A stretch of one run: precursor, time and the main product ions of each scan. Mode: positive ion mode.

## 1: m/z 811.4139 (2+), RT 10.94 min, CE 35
strong (>30%): 680.1972 736.3419 736.9821 788.4150
medium (5-30%): 665.7938 666.4037 680.9379 722.7184 793.3228 801.9516 1065.5610 1066.5131 1164.5474 1165.4846 1166.5173 1222.5818
weak (<5%): 793.9517 1221.6377

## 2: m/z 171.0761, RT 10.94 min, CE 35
strong (>30%): 153.1141
medium (5-30%): 97.0244 113.1428 125.1277 129.1127 130.1532 139.0719 143.1489 154.0707
weak (<5%): 126.9282 150.0699 162.1589

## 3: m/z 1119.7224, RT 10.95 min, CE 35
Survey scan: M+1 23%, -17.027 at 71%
strong (>30%): 957.3413

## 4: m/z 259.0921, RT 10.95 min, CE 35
strong (>30%): 130.1059

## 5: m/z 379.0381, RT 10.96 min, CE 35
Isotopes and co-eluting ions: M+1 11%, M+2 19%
strong (>30%): 310.9058
medium (5-30%): 309.9266

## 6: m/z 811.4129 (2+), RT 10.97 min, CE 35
strong (>30%): 680.1165 736.3237 736.9995
medium (5-30%): 666.0784 680.9880 722.7043 728.1708 788.1806 789.1605 793.1396 794.0399 802.0605 1065.4822 1066.5148 1164.5826 1165.6111 1221.5581 1222.5959

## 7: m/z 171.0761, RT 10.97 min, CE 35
strong (>30%): 153.0797
medium (5-30%): 111.0823 125.1271 129.1647 130.1009 139.1528 143.1853 154.1764
weak (<5%): 95.0566 97.1147 98.9898 115.0659 141.0761 159.0268

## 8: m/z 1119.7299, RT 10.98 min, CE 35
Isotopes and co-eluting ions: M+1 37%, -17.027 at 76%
strong (>30%): 567.7223 866.5873
medium (5-30%): 648.4987 962.7551

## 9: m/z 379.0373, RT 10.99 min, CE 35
strong (>30%): 310.0120 310.9919

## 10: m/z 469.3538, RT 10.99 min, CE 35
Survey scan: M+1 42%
strong (>30%): 340.0634 451.0987
medium (5-30%): 277.2118 352.2649 356.9055 357.9230 359.1241 371.2545 404.9575 422.9444 424.4239 433.2862 447.9061
weak (<5%): 288.8320 299.0866 367.0287 377.1060 441.7558

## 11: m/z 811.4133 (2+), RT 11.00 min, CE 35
strong (>30%): 680.1123 736.6931 737.4590
medium (5-30%): 666.2647 680.9580 722.7371 788.2369 788.8822 793.8126 1065.3540 1066.4504 1164.5818 1165.5852 1166.4752 1221.6460 1222.5731
weak (<5%): 728.0244 802.0606

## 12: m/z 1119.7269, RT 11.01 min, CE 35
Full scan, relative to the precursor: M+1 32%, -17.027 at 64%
strong (>30%): 352.0853 775.8145 985.1741 1036.1591

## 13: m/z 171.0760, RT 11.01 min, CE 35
strong (>30%): 89.1181 153.0530
medium (5-30%): 130.1233 139.1750 154.1676
weak (<5%): 125.1349 127.1445 135.1326 143.1059

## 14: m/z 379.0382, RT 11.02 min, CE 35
strong (>30%): 310.1604 310.9995

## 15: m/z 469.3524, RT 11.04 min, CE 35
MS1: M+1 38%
strong (>30%): 321.7918 340.0868 377.0537 422.8306 425.0822 426.0965 433.2809 450.9914
medium (5-30%): 201.1163 226.9195 322.9839 357.9250 379.3485 407.9248 409.8074 411.0470 439.0911 455.9255

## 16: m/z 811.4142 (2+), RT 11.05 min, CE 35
strong (>30%): 680.1188 736.6132
medium (5-30%): 666.1599 681.0046 722.6617 737.4562 787.7863 788.5888 793.1084 794.0506 1065.5153 1066.5671 1164.5173 1165.5300 1166.5669 1222.5499
weak (<5%): 727.8112 1221.5526

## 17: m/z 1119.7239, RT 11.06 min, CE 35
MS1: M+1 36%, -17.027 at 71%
strong (>30%): 465.0110 1091.6143

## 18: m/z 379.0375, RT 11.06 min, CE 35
strong (>30%): 310.1448 311.0091

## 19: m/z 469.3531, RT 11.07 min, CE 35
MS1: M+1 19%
strong (>30%): 187.2377 310.0551 340.0085 350.6746 425.2296 432.6955 451.1596 452.0266
medium (5-30%): 170.0392 289.2414 349.1669 359.1560 385.3727 409.9962 422.7194 428.0944 433.9438 442.5032

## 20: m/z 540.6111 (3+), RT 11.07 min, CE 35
strong (>30%): 339.1097 425.2288 452.1334 471.5505 483.7593 488.8947 519.2088 555.3931
medium (5-30%): 309.9013 341.3269 392.9572 521.5188 582.9355 736.8940

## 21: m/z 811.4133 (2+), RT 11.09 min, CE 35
strong (>30%): 680.4503 736.6965 737.4853
medium (5-30%): 666.4834 679.8034 722.5048 723.1176 727.8795 788.2535 793.6898 1065.4292 1066.5155 1164.6069 1165.5604 1166.5305 1222.5076
weak (<5%): 788.9547 1221.4685

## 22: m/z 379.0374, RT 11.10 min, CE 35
strong (>30%): 310.0683 310.9568

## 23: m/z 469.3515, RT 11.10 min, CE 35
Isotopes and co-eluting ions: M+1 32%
strong (>30%): 340.1342 363.0815 377.2486 399.3866 451.0013
medium (5-30%): 335.0852 357.7784 373.2086 378.9794 381.0290 389.2453 406.7685 423.0509 424.7711 433.4614 440.8642 448.4500 452.2072

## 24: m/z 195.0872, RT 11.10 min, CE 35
strong (>30%): 138.1266
medium (5-30%): 177.1534
weak (<5%): 133.0862 153.9099

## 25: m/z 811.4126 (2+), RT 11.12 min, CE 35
strong (>30%): 680.4702 736.6448
medium (5-30%): 666.1599 667.0294 679.7445 722.6794 728.2728 737.4645 788.2014 789.1270 793.1047 793.8520 801.9221 1065.5288 1164.4923 1165.5035 1166.5503 1222.5002

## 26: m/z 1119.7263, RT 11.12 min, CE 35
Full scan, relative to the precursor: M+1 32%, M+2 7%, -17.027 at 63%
strong (>30%): 1009.3750

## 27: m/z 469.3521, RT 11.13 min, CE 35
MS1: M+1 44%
strong (>30%): 212.1366 331.1431 358.8361 371.1448 410.0612 423.4574 432.7639 451.2198
medium (5-30%): 165.1727 253.2746 273.0460 319.3588 321.2312 378.9987 406.9055 414.4599 425.8784 453.8916

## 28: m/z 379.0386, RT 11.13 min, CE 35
strong (>30%): 309.9684 310.9870

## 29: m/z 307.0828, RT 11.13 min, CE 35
strong (>30%): 130.1473
medium (5-30%): 244.1728 280.1134 299.2116
weak (<5%): 131.1059 231.1819 243.1769 266.1813 270.2493 276.3033 289.2598

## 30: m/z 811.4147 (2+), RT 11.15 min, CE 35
strong (>30%): 679.8886 680.5246 736.3677 736.9781
medium (5-30%): 666.1093 722.7194 787.8373 788.6568 793.1177 793.9113 801.6883 1065.4480 1066.4882 1164.5671 1165.5487 1166.5740 1221.5656 1222.5831

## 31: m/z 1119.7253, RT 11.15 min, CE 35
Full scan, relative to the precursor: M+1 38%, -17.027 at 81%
strong (>30%): 1075.6549

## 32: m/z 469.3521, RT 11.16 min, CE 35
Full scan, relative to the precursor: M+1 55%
strong (>30%): 339.9738 351.1378 451.1785
medium (5-30%): 235.1916 315.2652 331.0844 332.8697 359.0346 362.3949 370.9280 381.3809 388.4577 394.2925 419.2932 422.9323 424.0208 435.3494 452.0039

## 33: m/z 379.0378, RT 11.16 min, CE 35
strong (>30%): 309.9651 310.9440

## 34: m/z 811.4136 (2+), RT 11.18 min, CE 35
strong (>30%): 680.2067 736.7628
medium (5-30%): 666.5969 680.8907 722.7761 723.4633 737.5664 788.3782 789.1620 794.0438 1066.5319 1164.5577 1165.5696 1222.5898
weak (<5%): 728.1101 995.4393 1166.5729 1223.5311

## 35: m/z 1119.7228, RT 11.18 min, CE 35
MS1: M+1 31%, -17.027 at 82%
strong (>30%): 1101.4902

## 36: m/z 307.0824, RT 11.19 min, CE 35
strong (>30%): 130.0864 242.7607 269.7110
medium (5-30%): 299.2303
weak (<5%): 131.1282 179.1873 231.1404 235.1724 244.0793 265.9862 288.9914

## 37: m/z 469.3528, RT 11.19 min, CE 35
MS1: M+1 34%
strong (>30%): 293.0776 298.0609 315.0601 359.0321 364.2794 371.0758 376.1169 421.0219 422.7156 427.9152 448.8955 451.2242
medium (5-30%): 252.0616 348.1544 351.2809 395.9798 409.0914 449.9698

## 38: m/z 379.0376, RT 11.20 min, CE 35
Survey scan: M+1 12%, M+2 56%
strong (>30%): 310.9700
medium (5-30%): 309.9852

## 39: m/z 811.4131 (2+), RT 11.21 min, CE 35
strong (>30%): 680.2365 736.7498 737.4725
medium (5-30%): 666.2106 681.0060 722.8330 727.8101 788.3445 789.1257 793.6149 1066.4835 1164.6204 1165.6047 1166.5745 1222.6536
weak (<5%): 723.7423 794.4267 801.9252

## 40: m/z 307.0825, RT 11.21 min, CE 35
strong (>30%): 130.1034 275.7197
medium (5-30%): 243.1583 299.2522
weak (<5%): 131.1269 261.1354 266.1093 289.0320

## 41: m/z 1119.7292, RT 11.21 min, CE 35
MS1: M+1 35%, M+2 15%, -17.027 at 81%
strong (>30%): 1000.4680 1075.8920

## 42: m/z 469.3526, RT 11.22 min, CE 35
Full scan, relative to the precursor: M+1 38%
strong (>30%): 282.1407 314.9674 364.1957 394.3105 422.9757 452.2257
medium (5-30%): 271.1649 297.0558 338.8493 339.9759 353.0720 367.4217 371.8925 395.7768 404.2348 411.0918 440.7118 450.9933

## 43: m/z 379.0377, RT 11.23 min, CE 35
strong (>30%): 309.9854 310.9509

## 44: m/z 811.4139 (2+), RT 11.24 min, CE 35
strong (>30%): 680.5269 736.6365 737.3867
medium (5-30%): 666.1416 679.9072 723.1121 788.2038 788.8997 793.6077 1065.5219 1066.4900 1164.5642 1165.5410 1221.7513 1222.6023
weak (<5%): 681.4504 994.5947 1166.5168

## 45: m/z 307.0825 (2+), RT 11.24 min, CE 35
strong (>30%): 130.0750 269.6046 275.6759 298.5077 355.1022 484.1237
medium (5-30%): 242.5711 243.1856 270.3020 299.1966 356.2048 381.1088 409.0349 485.1580 538.1450
weak (<5%): 231.1816 260.8497 539.2086

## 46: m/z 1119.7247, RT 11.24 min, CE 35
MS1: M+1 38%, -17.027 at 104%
strong (>30%): 1084.2803

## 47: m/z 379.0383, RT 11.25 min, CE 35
strong (>30%): 310.0387 310.9930

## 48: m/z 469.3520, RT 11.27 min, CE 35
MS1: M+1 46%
strong (>30%): 359.3978 423.0748 443.4017 451.2429
medium (5-30%): 176.2036 243.8694 288.2379 301.7879 350.0314 355.3949 356.2307 379.0477 387.2173 408.8167 425.0297 427.7737 451.9377 453.1212

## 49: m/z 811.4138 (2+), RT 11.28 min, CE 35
strong (>30%): 680.2339 736.7426 737.5579
medium (5-30%): 665.9753 666.6372 680.9409 722.9070 788.5779 793.6230 1066.4739 1164.4470 1165.5824 1166.5200 1222.5427
weak (<5%): 308.1588 727.7841 787.9490 1065.4015

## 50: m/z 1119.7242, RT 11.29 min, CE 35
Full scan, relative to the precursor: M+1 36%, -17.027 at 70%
strong (>30%): 760.4051 1076.9670

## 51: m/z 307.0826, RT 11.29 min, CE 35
strong (>30%): 130.0969 242.7527
medium (5-30%): 270.2557
weak (<5%): 131.1094 179.0177 230.9818 244.1263 260.7346 289.1781

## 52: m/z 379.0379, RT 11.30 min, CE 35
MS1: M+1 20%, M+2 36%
strong (>30%): 310.9424
medium (5-30%): 309.9288

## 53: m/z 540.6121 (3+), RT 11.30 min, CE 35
strong (>30%): 509.7770 736.5433
medium (5-30%): 225.7313 339.3250 368.0967 410.2107 441.0715 472.2786 483.1498 484.9551 500.3076 626.2491 801.3113

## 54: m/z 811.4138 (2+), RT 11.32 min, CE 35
strong (>30%): 680.1744 736.4319 737.0894
medium (5-30%): 665.7767 666.5352 680.8784 722.7722 788.2656 789.1949 793.3522 794.0856 801.8574 1065.4407 1066.4852 1164.4971 1165.5620 1221.7574 1222.5789

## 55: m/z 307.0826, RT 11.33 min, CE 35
strong (>30%): 130.1011 269.7115 275.7045
medium (5-30%): 243.2745 299.2013
weak (<5%): 178.9801 234.1348 257.0308 260.8049 266.0266 280.0990 289.1242

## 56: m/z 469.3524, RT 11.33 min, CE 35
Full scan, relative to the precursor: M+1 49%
strong (>30%): 182.9915 219.2721 314.9140 371.0284 442.2867 450.7958 451.6890
medium (5-30%): 235.1804 237.0350 257.2677 301.0908 353.3106 397.2898 408.3404 423.0847 426.8759 427.7418 439.9290

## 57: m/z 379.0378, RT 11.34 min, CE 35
strong (>30%): 310.9664
medium (5-30%): 310.0023

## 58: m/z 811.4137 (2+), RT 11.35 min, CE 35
strong (>30%): 680.2132 736.9131
medium (5-30%): 666.2411 680.8817 723.0411 788.2898 793.4508 1066.4246 1164.4995 1165.4332 1222.6337
weak (<5%): 728.1916 789.1033 801.8989 994.5908 995.3939 1065.5120 1166.6445

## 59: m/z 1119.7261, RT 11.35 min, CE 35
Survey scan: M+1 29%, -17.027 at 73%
strong (>30%): 762.2950 830.5543

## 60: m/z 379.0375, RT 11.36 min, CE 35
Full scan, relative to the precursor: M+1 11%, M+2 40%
strong (>30%): 310.9766
medium (5-30%): 310.0106

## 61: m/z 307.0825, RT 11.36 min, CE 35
strong (>30%): 130.0744 242.7428
medium (5-30%): 276.2505
weak (<5%): 177.0234 209.2557 244.1355 245.1617 260.8291 265.9704 278.9442 279.9054 289.0856 289.9856

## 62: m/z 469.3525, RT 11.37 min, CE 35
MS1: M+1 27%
strong (>30%): 375.7653 425.9613 451.1124
medium (5-30%): 136.1435 171.1611 219.2206 355.0115 378.4587 382.8028 385.1795 397.2841 406.0461 406.9021 408.8665 424.0097 428.0840 442.2376 453.1722

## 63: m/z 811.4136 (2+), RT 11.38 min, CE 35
strong (>30%): 736.6393
medium (5-30%): 665.8793 666.5468 679.7711 680.5551 722.6135 737.4997 788.1199 793.2287 801.6937 1065.5044 1164.5753 1165.5610 1221.5042
weak (<5%): 728.1066 788.9838 794.1368 1222.4877

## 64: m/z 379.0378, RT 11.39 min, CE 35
strong (>30%): 310.0103 311.0146

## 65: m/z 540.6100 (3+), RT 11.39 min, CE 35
strong (>30%): 736.4315
medium (5-30%): 365.0352 380.2001 384.1266 409.1430 412.1085 465.9490 482.3317 495.9860 509.3628 511.8082 522.9987 525.5660
weak (<5%): 254.2567 268.4166 340.9120 994.4001

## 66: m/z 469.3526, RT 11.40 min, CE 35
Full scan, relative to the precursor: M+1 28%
strong (>30%): 412.2991 425.2777 450.9976
medium (5-30%): 256.9963 269.1040 313.2286 340.2991 364.8405 370.8054 378.7476 392.0720 405.1237 407.7335 423.3693 424.4101 427.8188 433.2625 439.2200

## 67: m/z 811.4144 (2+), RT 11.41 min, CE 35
strong (>30%): 680.1186 736.6766 737.4886
medium (5-30%): 666.2034 681.0340 722.7526 788.2910 793.2407 801.7708 1065.5361 1066.6047 1164.5403 1165.4869 1222.5339
weak (<5%): 728.5422 789.1134 1166.6394 1221.5209

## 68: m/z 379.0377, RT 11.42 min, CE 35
strong (>30%): 310.9465
medium (5-30%): 309.9083

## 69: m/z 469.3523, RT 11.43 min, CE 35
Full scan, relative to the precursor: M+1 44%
strong (>30%): 366.2920 384.1382 385.2926 412.3689 427.4850 451.0157 460.1233
medium (5-30%): 204.8917 210.0959 243.0515 277.1015 315.1312 336.3197 370.8983 394.0431 405.1857 425.2412 432.9905

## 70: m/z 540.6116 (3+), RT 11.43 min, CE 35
strong (>30%): 491.1878 679.9420 736.3019
medium (5-30%): 327.0274 340.8643 360.8840 409.2458 410.7861 429.9402 449.8632 467.4347 482.8514 499.3887 500.7604 509.5472 522.3845 727.5660 1094.1614

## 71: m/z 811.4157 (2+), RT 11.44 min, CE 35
strong (>30%): 680.4514 736.6887
medium (5-30%): 666.1099 679.8010 722.3716 723.1469 727.6536 737.4908 787.7842 788.5444 793.2150 801.8253 1065.5259 1066.6226 1164.5835 1165.4863 1166.5100 1222.5536

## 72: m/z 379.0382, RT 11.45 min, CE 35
strong (>30%): 309.9747 310.9764

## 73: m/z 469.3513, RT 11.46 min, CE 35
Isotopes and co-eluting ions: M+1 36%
strong (>30%): 332.9662 423.1407 451.4530
medium (5-30%): 264.9960 323.9776 325.3184 351.0252 353.3586 377.7184 378.9713 380.9755 387.1435 406.1653 424.4843 425.0909 426.8195 452.2868 455.1847

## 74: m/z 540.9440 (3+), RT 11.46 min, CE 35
strong (>30%): 736.5038
medium (5-30%): 491.3851 497.8206 509.8772
weak (<5%): 404.8831 449.4671 483.8276 522.2460 523.0821 525.1835 525.8777 627.5294 737.4254 739.4504 802.2791 994.2861 1194.3951

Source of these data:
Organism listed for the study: Brassica oleracea var. capitata
Instrument: LTQ-FT (Thermo Fisher Scientific)
Sample: tissue: leaf; organism: Brassica oleracea var. capitata; cultivar: T-767
Dataset: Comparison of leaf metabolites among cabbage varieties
